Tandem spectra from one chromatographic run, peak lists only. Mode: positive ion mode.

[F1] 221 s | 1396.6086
1380.5730 13
1379.5587 23
1378.5741 13
1308.5140 29
1307.5171 46
1222.4836 37
1221.4863 64
1220.4856 92
1130.4380 14
1075.4257 32
1074.4146 62
1073.4194 100
1045.4310 11
927.3527 27
926.3445 31
870.3350 16
869.3389 40
787.3300 10
740.2795 26
658.2834 17
657.2855 57
611.2432 13

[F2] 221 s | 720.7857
719.2656 16
718.7601 38
718.2602 84
717.7595 100
709.2519 4
682.7389 5
682.2410 7

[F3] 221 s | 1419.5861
1417.5792 100
1218.1255 88
900.3808 86

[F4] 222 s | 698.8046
690.2778 3
611.2442 5
528.2488 4
498.1972 4
497.2034 14
480.1731 4
382.1732 12
354.1777 4
352.1633 4
337.1526 3
325.1576 6
324.1544 29
268.1255 4
240.1351 8
235.1070 15
207.1101 7
178.0902 6
177.0860 100
159.0764 5
121.0831 9
120.0796 63
72.0803 6

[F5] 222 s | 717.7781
710.2591 29
709.7422 36
709.2441 68
701.7756 29
695.2376 27
683.7429 24
683.2383 34
682.7413 100
682.2389 77
673.7261 60
664.7288 26
658.2291 26
630.2224 29
615.7246 34
584.6993 33
584.2029 36
528.1755 22
527.6826 36
527.1799 55
469.6622 38
439.2073 22
120.0774 52

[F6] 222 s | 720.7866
719.2586 20
718.7587 49
718.2599 100
717.7587 93
709.2493 7
682.7446 7
682.2450 5
584.2005 3
527.6775 3
527.1751 5
470.1595 4
469.6611 4
324.1525 4
177.0914 3

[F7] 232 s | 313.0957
311.0812 6
245.1050 10
230.0795 4
218.0215 6
173.0581 15
157.0779 8
156.0756 100
156.0101 24
155.0665 4
154.0592 15
141.0533 9
139.0385 4
127.0475 9
126.0646 4
125.0559 4
110.0346 4
108.0427 60
96.0441 4
93.0498 6
92.0491 24
84.9591 4
80.0466 5

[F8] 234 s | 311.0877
245.1029 6
230.0791 4
218.0210 6
173.0574 13
157.0780 7
157.0476 3
156.0756 100
156.0101 23
155.0670 6
154.0600 17
141.0522 12
127.0490 5
126.0649 3
124.0499 3
109.0459 5
108.0435 71
93.0540 4
92.0487 44
80.0486 3
65.0386 7

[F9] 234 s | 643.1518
641.3469 4
639.9794 4
602.0285 5
562.9490 3
355.0456 4
335.0591 8
334.0633 15
333.0615 100

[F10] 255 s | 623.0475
559.0281 7
558.0176 37
541.0044 14
540.0071 100
478.9905 5
477.9872 35
475.9938 17
457.9824 6
455.9855 14
415.9722 14
413.9797 12
393.9703 21
353.9576 5
351.9594 6
331.9542 8
289.9427 7

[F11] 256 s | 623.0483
559.0174 5
558.0184 31
541.0090 8
540.0058 100
477.9887 41
475.9935 18
455.9878 18
415.9743 10
413.9756 16
393.9701 23
351.9565 7
331.9535 8
289.9425 6
269.9341 5

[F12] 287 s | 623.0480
558.0168 40
541.0087 17
540.0074 100
477.9895 40
475.9936 22
457.9802 5
455.9870 20
415.9756 14
413.9766 10
393.9684 19
353.9530 6
331.9523 12
289.9433 6

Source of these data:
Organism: Homo sapiens
MS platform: maXis
Clinical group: inflammatory bowel disease
Material: blood serum
Dataset: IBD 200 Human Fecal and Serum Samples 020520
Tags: human, fecal, IBD
